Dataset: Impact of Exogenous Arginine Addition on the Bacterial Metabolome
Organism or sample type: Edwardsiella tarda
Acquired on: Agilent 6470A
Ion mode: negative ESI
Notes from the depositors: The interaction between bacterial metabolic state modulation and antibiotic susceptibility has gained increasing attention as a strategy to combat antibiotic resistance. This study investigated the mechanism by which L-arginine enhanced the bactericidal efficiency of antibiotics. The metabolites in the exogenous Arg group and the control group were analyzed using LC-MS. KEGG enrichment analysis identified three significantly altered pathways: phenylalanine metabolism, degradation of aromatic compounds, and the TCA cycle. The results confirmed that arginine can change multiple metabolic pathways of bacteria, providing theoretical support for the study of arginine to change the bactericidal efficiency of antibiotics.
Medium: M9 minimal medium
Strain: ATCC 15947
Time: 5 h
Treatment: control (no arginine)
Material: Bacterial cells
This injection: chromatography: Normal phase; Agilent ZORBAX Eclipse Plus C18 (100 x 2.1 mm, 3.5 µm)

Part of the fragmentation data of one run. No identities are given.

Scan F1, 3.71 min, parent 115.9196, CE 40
peak_mz:
99.9246 115.9197
abundance:
100 100

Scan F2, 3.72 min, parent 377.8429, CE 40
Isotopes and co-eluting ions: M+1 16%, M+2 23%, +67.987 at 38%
peak_mz:
53.0921 61.2076 62.7376 64.9983 142.6420 150.3361 220.9289 246.1707
abundance:
16 18 21 16 20 17 100 25

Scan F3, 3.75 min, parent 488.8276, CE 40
peak_mz:
69.0975 72.0413 198.8827 263.1448 453.2705
abundance:
91 100 90 97 95

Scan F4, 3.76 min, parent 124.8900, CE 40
peak_mz:
69.0332 100.8676 124.8910
abundance:
26 23 100

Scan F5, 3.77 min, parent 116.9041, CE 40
peak_mz:
99.9246 100.9247 116.9019
abundance:
100 10 7

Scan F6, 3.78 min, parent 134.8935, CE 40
peak_mz:
75.0074 87.0074 95.0061 99.9243 134.8935
abundance:
4 1 1 5 100

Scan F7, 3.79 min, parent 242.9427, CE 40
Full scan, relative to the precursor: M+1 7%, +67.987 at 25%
peak_mz:
89.0126 116.9276 118.9646 136.0325 146.9597 174.9550
abundance:
5 7 16 5 58 100

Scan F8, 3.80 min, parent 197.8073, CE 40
peak_mz:
87.9240 103.9190 122.8929 123.9010 141.9115 142.9453 160.8411 162.8382 169.9069 197.8074
abundance:
6 47 24 10 12 5 38 100 9 81

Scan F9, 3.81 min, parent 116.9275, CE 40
peak_mz:
99.9246 100.9248 116.9276
abundance:
18 2 100

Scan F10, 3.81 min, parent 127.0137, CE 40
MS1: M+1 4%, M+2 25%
peak_mz:
71.0126 80.0674 86.0232 95.9851 99.0073 100.0392 127.0135
abundance:
7 3 10 3 4 5 100

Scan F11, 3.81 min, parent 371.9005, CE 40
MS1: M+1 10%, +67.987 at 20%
peak_mz:
146.9381 223.0591 235.9268 269.2193
abundance:
37 76 100 35

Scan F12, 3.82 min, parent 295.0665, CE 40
peak_mz:
81.1090 130.9821 189.0798 250.8405 282.8301 283.8304
abundance:
26 40 27 32 100 30

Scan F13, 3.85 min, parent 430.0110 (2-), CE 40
peak_mz:
78.9577 108.8178 126.6737 128.1625 139.9193 152.8301 217.5381 219.0040 242.1410 270.5473
abundance:
61 12 12 14 11 11 12 100 14 12

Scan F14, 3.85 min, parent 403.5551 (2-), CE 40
peak_mz:
74.1274 78.9578 79.5295 134.0456 152.9944 220.8118 243.8797 261.8916 267.2325 293.7391
abundance:
19 85 18 32 21 91 25 28 100 19

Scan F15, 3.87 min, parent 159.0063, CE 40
peak_mz:
70.9978 86.9923 97.0647 99.9245 102.9874 114.9877 127.8692 130.9824 131.9841 141.8669
abundance:
6 13 5 4 37 7 7 100 5 5

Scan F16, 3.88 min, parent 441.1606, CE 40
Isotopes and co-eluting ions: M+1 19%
peak_mz:
87.4065 92.0009 99.5234 218.6747 224.8225 227.3769 276.8831
abundance:
56 62 57 100 72 50 55

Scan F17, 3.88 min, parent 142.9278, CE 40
peak_mz:
65.5689 66.6487 75.0077 84.0877 104.4933 108.6339
abundance:
20 18 100 17 18 22

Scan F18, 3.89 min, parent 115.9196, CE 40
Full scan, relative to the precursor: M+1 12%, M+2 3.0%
peak_mz:
73.0284 99.9247 115.9197
abundance:
2 100 100

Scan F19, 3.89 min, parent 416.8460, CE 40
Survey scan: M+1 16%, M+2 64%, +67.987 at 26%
peak_mz:
162.9316 202.9275 219.2408 219.2679 260.8177 281.2128
abundance:
27 25 100 97 24 27

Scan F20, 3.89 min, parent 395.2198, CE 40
peak_mz:
55.0860 87.0140 102.9466 146.9379 190.9281 219.0860 220.0724 227.2000
abundance:
15 16 16 19 43 16 100 47

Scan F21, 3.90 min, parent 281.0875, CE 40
peak_mz:
82.0930 103.9190 217.2036 225.1048
abundance:
38 100 40 38

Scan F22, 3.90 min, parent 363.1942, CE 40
peak_mz:
99.9244 115.9195 158.9375 202.9291 227.2018 300.8755 344.8651
abundance:
100 41 26 53 58 26 25

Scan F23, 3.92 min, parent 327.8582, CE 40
peak_mz:
57.0332 146.9230 189.9428 219.8943 224.8211 224.8429 243.8813 281.8523
abundance:
33 37 35 32 40 65 38 100

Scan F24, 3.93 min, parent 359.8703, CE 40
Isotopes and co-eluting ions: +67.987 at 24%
peak_mz:
103.9194 150.9449 195.0746 223.0903 223.1142 275.1192
abundance:
34 34 33 100 63 30

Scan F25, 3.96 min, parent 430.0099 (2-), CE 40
peak_mz:
78.9579 81.3306 101.7114 125.7889 220.6807 269.1521 533.5463 698.3193 718.0601 756.1980
abundance:
100 17 17 17 94 18 19 20 18 19

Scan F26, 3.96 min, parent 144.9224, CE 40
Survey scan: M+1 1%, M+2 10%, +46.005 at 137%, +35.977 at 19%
peak_mz:
66.0787 80.9947 99.9245 100.9324 101.0597 111.8703 115.9194 116.9195
abundance:
4 6 11 9 5 3 100 9

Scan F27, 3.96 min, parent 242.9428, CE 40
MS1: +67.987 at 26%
peak_mz:
60.0249 118.9652 138.0688 146.9603 153.9913 174.9553 222.8283
abundance:
6 23 6 78 6 100 19

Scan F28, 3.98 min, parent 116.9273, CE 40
peak_mz:
99.9246 100.9246 116.9276
abundance:
17 2 100

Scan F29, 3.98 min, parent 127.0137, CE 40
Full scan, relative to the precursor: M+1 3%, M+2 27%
peak_mz:
71.0126 85.0283 86.0234 99.0075 100.0390 127.0135
abundance:
6 6 12 8 10 100

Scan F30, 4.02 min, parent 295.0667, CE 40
peak_mz:
87.9237 95.9635 130.9826 158.9768 250.8408 269.8076 282.8302 286.2636
abundance:
33 35 57 73 52 34 100 40

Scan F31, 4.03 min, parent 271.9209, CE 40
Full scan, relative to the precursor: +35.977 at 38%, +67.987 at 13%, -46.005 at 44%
peak_mz:
50.0067 87.1045 137.8279 180.9193 218.9938 219.0210 225.9152
abundance:
24 21 26 23 100 93 27

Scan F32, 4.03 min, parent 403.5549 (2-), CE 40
peak_mz:
78.9579 134.0467 146.8579 221.1017 221.1274 261.8900 267.2327 279.3993 320.2704 639.5100
abundance:
52 22 16 34 51 17 100 17 15 15

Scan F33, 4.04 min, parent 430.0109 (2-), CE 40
peak_mz:
60.7135 78.9581 84.6593 104.0828 140.8103 221.7434 439.0942 446.7520 513.4319 585.9979
abundance:
22 100 17 22 20 70 24 23 26 20

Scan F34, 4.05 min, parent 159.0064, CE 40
peak_mz:
70.9977 75.0075 86.9925 97.0648 99.9246 102.9875 114.9876 127.8692 130.9825 131.9834
abundance:
6 3 12 6 3 34 6 8 100 4

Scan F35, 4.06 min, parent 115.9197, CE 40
peak_mz:
99.9247 115.9197
abundance:
100 100

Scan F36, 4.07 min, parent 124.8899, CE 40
peak_mz:
76.7030 82.0288 124.8913
abundance:
22 28 100

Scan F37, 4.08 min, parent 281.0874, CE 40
peak_mz:
72.8897 103.9190 150.0394 164.9301 204.2593 273.3381
abundance:
49 100 46 81 48 53

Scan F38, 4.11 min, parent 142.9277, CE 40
peak_mz:
59.7677 74.5945 75.0076
abundance:
19 18 100

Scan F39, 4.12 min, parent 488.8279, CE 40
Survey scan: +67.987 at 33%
peak_mz:
50.9975 102.9471 113.9476 221.0003 221.0264 352.8574 397.8934
abundance:
28 34 31 100 65 46 30

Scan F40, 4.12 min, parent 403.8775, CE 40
peak_mz:
78.9579 134.0455 152.9950 243.8787 267.2327 289.1915 318.0967
abundance:
72 20 23 26 100 18 21

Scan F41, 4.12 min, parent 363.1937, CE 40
peak_mz:
83.8811 99.9244 115.9199 181.9763 202.9282 224.8336 227.2018 344.8667
abundance:
20 100 26 19 35 45 97 27

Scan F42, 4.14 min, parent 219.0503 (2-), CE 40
peak_mz:
99.9244 103.9190 129.8661 161.8556 172.9563 174.8623 184.8753 189.8497 201.8338 224.8327
abundance:
48 33 100 97 29 24 28 38 40 37

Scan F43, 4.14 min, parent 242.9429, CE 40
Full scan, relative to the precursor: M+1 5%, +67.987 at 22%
peak_mz:
116.9270 118.9652 146.9602 155.8085 157.8960 174.9552 220.7506
abundance:
10 19 77 6 6 100 10

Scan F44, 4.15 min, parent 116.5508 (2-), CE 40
peak_mz:
99.9246 219.6927
abundance:
100 5

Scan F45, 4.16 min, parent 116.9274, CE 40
peak_mz:
99.9246 100.9248 116.9276
abundance:
18 2 100

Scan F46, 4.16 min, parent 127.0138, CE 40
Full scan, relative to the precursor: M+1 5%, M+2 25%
peak_mz:
86.0234 99.0070 100.0393 127.0135
abundance:
10 6 9 100

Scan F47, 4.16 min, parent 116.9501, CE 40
peak_mz:
73.0282 99.9246 100.9247 116.9512
abundance:
3 100 9 7

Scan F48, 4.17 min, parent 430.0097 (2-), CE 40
peak_mz:
78.9579 194.6691 221.6037 235.5796 262.0026
abundance:
100 20 97 19 22

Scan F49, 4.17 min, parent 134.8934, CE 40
peak_mz:
75.0074 87.0075 99.9247 134.8934
abundance:
4 1 5 100

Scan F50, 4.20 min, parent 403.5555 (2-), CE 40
peak_mz:
78.9578 133.8554 134.0452 173.1843 220.1403 267.2323 436.1628 489.7408 657.9733 735.2780
abundance:
59 12 15 12 81 100 15 15 13 14

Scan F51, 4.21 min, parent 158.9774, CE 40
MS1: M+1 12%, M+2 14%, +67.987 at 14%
peak_mz:
70.9976 86.9923 97.0646 99.9245 102.9874 114.9873 127.8691 130.9824 131.9831 158.9774
abundance:
6 13 5 4 40 7 8 100 4 5

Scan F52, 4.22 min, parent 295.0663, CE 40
peak_mz:
143.9481 158.9778 164.9258 282.8304
abundance:
23 28 22 100

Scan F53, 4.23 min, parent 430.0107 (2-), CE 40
peak_mz:
61.1074 78.9578 82.5824 89.5203 173.8365 221.5871 221.6128
abundance:
17 100 17 18 18 55 43

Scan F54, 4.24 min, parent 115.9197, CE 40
peak_mz:
99.9246 115.9196
abundance:
98 100

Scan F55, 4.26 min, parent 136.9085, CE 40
peak_mz:
92.9187 93.0332 99.9246 108.8984 109.0288
abundance:
54 100 25 57 20

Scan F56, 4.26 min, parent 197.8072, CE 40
peak_mz:
87.9240 103.9189 122.8930 123.9005 141.9113 142.9454 160.8411 162.8381 169.9063 197.8072
abundance:
5 32 16 7 9 5 35 100 6 71

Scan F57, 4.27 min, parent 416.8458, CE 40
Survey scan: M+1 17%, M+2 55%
peak_mz:
65.9301 221.2013 333.1889 354.9149 357.6921
abundance:
19 100 23 20 23

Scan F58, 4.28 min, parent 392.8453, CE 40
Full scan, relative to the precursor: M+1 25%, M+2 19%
peak_mz:
57.5893 72.7844 84.7028 219.0957 224.8333 278.8536
abundance:
42 43 39 55 83 100

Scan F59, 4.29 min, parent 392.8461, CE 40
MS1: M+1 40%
peak_mz:
219.0998 252.9044 278.8524 279.9059
abundance:
100 13 34 14

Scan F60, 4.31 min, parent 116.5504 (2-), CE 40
peak_mz:
73.0285 99.9246
abundance:
4 100

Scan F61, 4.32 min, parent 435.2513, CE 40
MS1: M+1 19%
peak_mz:
68.9880 78.9577 82.9926 151.0974 232.9460 267.2328 273.2289 330.9548 435.2553
abundance:
14 21 15 16 14 100 15 15 31

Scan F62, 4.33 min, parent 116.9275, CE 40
peak_mz:
99.9246 100.9249 116.9277
abundance:
16 1 100

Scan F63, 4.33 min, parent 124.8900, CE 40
peak_mz:
55.0288 69.0328 72.9914 97.0279 124.8910
abundance:
31 30 25 31 100

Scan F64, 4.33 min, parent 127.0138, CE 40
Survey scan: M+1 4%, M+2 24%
peak_mz:
71.0125 83.0488 85.0284 86.0236 99.0079 100.0393 127.0136
abundance:
6 4 5 10 7 10 100

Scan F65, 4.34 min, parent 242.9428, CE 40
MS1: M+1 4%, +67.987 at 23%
peak_mz:
118.9653 120.8917 146.9599 174.9550 236.2766
abundance:
20 6 74 100 5

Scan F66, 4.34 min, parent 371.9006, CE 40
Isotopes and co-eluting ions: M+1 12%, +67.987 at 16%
peak_mz:
53.5502 69.0120 71.4889 78.3190 78.7661 99.6941 103.9190 219.6037 219.6297 235.9256
abundance:
20 21 21 19 21 21 32 100 43 41

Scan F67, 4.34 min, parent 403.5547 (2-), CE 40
peak_mz:
78.9578 113.0047 134.0469 152.9955 218.9956 219.0219 267.2330 518.8778 599.1270 741.6564
abundance:
67 14 18 15 30 75 100 16 18 15

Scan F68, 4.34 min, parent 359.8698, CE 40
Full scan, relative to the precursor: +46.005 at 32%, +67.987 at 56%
peak_mz:
106.7590 109.8045 116.7458 131.6114 134.0460 220.3157 225.4491
abundance:
16 16 15 16 49 100 15

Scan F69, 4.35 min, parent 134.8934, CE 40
peak_mz:
75.0075 87.0077 99.9246 117.9181 134.8935
abundance:
3 1 6 1 100

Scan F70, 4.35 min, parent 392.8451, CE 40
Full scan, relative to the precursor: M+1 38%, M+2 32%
peak_mz:
62.1141 99.5548 131.2591 180.4527 221.6359 221.6622 278.8535 308.7126 367.7749
abundance:
40 35 33 36 71 100 49 36 38

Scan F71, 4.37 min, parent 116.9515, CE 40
peak_mz:
99.9246 100.9247 116.9483
abundance:
100 10 9

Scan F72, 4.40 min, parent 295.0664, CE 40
peak_mz:
118.9790 158.9778 219.9260 282.8307
abundance:
16 40 100 69

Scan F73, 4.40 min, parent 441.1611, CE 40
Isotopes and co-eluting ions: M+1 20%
peak_mz:
273.9373 276.8574 325.3588 381.2577
abundance:
91 94 86 100

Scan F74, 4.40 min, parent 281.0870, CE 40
peak_mz:
103.9192 224.8398 243.8778
abundance:
100 74 39

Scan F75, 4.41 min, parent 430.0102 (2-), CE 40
peak_mz:
68.4768 78.9578 85.3534 106.6640 138.2244 148.3277 218.7532 218.7751 224.8285 280.5920
abundance:
18 100 19 18 18 18 18 24 29 17

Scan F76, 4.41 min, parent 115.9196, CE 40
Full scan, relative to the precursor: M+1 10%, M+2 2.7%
peak_mz:
73.0283 99.9247 115.9197
abundance:
2 92 100

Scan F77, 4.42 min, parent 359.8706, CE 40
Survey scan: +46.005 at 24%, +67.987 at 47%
peak_mz:
97.0258 134.0467 224.8380 291.8837
abundance:
44 100 60 62

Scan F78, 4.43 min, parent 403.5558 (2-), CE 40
peak_mz:
78.9578 79.4251 113.1061 152.9945 153.0328 222.4165 267.2328 289.7898 335.9026 764.5962
abundance:
36 14 13 20 15 54 100 12 15 13

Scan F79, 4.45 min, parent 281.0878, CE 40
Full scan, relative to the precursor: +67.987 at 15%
peak_mz:
103.9188 150.0407 179.1939 220.0423
abundance:
51 31 17 100

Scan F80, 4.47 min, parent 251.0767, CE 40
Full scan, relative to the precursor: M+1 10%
peak_mz:
99.9183 99.9245 113.0222 132.0672 136.8934 138.9055 207.8324 221.2188 224.8271
abundance:
17 100 16 21 19 23 26 18 37

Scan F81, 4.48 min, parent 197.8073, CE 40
peak_mz:
103.9189 114.9501 122.8929 123.9008 141.9113 142.9452 160.8410 162.8381 169.9070 197.8072
abundance:
48 6 28 12 13 7 39 100 9 84

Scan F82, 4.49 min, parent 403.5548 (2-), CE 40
peak_mz:
78.9581 134.0464 219.8643 219.8901 243.8795 267.2332 295.7800 403.5594 522.7470 552.4761
abundance:
65 28 29 58 16 100 15 15 16 17

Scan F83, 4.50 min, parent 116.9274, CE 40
peak_mz:
99.9246 100.9247 116.9277
abundance:
18 2 100

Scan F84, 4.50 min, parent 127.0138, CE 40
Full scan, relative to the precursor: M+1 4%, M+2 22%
peak_mz:
71.0126 85.0281 86.0234 99.0076 100.0388 115.0788 127.0134
abundance:
4 6 9 6 7 4 100

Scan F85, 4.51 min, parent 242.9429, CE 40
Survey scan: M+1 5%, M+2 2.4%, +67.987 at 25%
peak_mz:
97.0003 116.9271 118.9649 146.9600 156.1634 174.9552
abundance:
4 6 20 86 5 100

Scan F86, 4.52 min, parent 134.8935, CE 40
peak_mz:
75.0076 87.0074 99.9246 134.8934
abundance:
4 2 4 100

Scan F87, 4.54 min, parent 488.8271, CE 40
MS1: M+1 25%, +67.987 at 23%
peak_mz:
60.9279 80.1113 218.2495 224.8320 352.8539 356.1952
abundance:
42 42 39 70 100 44

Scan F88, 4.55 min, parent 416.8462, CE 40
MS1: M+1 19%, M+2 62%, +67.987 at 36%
peak_mz:
84.3810 93.9834 99.9247 220.0658 235.5242 275.5454
abundance:
15 15 18 100 14 15

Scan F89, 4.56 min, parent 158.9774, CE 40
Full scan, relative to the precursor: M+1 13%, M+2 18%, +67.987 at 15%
peak_mz:
68.9944 70.9977 86.9926 97.0646 102.9875 114.9871 127.8689 130.9824 131.9832 158.9774
abundance:
3 8 16 4 37 7 7 100 5 7

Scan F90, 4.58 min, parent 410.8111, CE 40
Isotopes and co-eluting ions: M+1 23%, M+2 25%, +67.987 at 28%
peak_mz:
56.2768 67.6399 136.9088 207.4388 219.6707 219.6964 303.6618 335.2968 398.6262
abundance:
17 17 27 18 100 37 17 17 17

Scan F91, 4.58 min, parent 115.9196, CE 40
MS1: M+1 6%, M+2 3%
peak_mz:
99.9246 115.9197
abundance:
82 100

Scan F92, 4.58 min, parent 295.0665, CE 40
peak_mz:
58.8401 69.2724 72.3834 111.5385 158.9781 181.1521 216.4945 220.6292 248.4758 282.8301
abundance:
23 23 24 26 44 23 26 100 24 62

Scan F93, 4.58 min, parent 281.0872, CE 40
peak_mz:
103.9189 150.0412 224.8112 224.8346 224.8670
abundance:
78 64 41 100 58

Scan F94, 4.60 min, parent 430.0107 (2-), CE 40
peak_mz:
64.7303 78.3628 78.9578 82.0509 131.2730 163.0614 218.7780 224.8233 442.8352
abundance:
28 32 100 25 26 26 40 44 27

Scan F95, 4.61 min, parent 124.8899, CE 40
peak_mz:
55.0290 82.0290 97.0283 124.8909
abundance:
24 33 46 100

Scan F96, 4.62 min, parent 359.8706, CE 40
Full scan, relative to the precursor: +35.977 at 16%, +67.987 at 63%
peak_mz:
82.0341 91.9903 103.9189 220.1827 235.9331
abundance:
14 14 17 100 16

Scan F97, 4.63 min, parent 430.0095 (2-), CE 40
peak_mz:
63.0860 69.8771 78.9578 111.8183 127.2583 220.0487 228.5778 295.3154 303.4483 460.3021
abundance:
13 13 59 14 15 100 15 18 18 16

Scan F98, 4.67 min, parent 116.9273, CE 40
peak_mz:
73.0282 99.9245 100.9248 116.9276
abundance:
1 16 2 100

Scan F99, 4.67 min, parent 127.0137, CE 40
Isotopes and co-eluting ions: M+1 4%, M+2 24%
peak_mz:
85.0285 86.0236 100.0393 127.0136
abundance:
4 13 5 100

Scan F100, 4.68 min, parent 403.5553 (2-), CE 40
peak_mz:
59.3562 78.9578 119.1252 150.1181 186.2374 218.9665 219.0205 224.8333 262.5921 267.2324
abundance:
18 50 19 20 18 25 23 40 23 100

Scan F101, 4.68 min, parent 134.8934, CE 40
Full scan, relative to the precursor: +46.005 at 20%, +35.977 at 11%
peak_mz:
99.9245 117.9181 134.8936
abundance:
4 1 100

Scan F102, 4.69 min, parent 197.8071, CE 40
peak_mz:
87.9241 103.9190 122.8931 123.9010 141.9112 142.9456 160.8412 162.8382 169.9067 197.8073
abundance:
6 44 20 9 11 7 33 100 8 74

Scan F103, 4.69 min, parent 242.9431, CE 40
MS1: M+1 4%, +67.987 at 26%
peak_mz:
52.0829 87.0075 101.9646 116.9268 118.9648 146.9601 174.9551
abundance:
3 7 4 5 17 78 100

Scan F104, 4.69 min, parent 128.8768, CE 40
peak_mz:
61.9871 68.9970 69.9281 85.0282 99.9244 104.9882 113.9250 113.9945 128.8775
abundance:
100 40 22 56 59 23 25 36 61

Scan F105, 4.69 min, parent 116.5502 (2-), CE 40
peak_mz:
73.0282 99.9246 220.6669
abundance:
4 100 4

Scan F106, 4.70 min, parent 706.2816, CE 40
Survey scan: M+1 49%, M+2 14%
peak_mz:
102.0548 128.0340 146.0442 296.8764 311.3600 454.4292 609.2526 610.2549
abundance:
16 100 31 8 8 10 62 11

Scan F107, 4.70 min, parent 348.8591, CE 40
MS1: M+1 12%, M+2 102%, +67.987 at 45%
peak_mz:
99.9245 202.8896 221.1921 221.2181
abundance:
50 38 100 48

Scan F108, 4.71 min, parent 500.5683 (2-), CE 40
peak_mz:
78.9578 83.7830 134.0462 150.0410 221.6004 324.0840 460.5992 500.5714 809.5997 953.2778
abundance:
63 28 79 28 100 25 22 25 27 25

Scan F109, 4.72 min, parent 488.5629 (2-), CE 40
peak_mz:
78.9577 134.0460 137.6387 150.0412 222.7994 276.6326 352.8533 488.5606 510.1818 835.2393
abundance:
100 42 41 57 85 35 45 68 38 35

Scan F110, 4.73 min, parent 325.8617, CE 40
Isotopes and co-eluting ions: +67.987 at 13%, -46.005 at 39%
peak_mz:
102.9477 146.9376 183.9122 261.8476 261.8907 279.8560 305.1693
abundance:
19 25 16 20 29 100 17

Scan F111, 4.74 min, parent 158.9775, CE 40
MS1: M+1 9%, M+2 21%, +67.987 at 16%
peak_mz:
68.9944 70.9977 86.9925 97.0646 102.9874 114.9876 127.8688 130.9824 131.9837 158.9777
abundance:
2 3 12 5 39 6 4 100 5 5

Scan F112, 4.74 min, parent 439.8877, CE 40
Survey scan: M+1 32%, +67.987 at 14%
peak_mz:
110.0991 221.2152 221.2407 235.9268
abundance:
37 100 82 61

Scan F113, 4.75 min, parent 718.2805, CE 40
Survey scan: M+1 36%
peak_mz:
102.0552 128.0341 146.0446 201.1448 219.8995 408.8681 453.7342 456.1543 621.2510 702.0894
abundance:
12 100 19 9 50 9 10 10 82 9

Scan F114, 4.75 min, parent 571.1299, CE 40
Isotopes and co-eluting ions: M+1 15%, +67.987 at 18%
peak_mz:
53.0069 78.9579 93.0282 110.0351 128.1105 217.8333 217.8962 224.8382 356.0036 571.1302
abundance:
39 100 37 50 40 64 49 76 42 81

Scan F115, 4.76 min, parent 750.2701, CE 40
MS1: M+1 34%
peak_mz:
101.9850 128.0340 146.0442 224.9118 260.9943 422.6524 732.2582 750.2744
abundance:
8 100 22 11 8 8 14 36

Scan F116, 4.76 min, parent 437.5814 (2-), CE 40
peak_mz:
78.9578 96.9684 102.6413 110.0348 187.2042 219.3004 219.3273 437.5820 515.1835 832.5251
abundance:
54 26 21 100 26 83 67 87 25 28

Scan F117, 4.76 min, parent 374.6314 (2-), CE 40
peak_mz:
53.7022 128.0342 143.6977 146.0452 208.9627 219.6805 219.7077 299.1738 308.5155 365.6268
abundance:
24 100 20 21 22 69 64 20 23 82

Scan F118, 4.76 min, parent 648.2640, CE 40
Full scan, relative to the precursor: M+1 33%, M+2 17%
peak_mz:
102.0550 128.0339 146.0443 220.0686 648.2570
abundance:
24 100 23 83 46
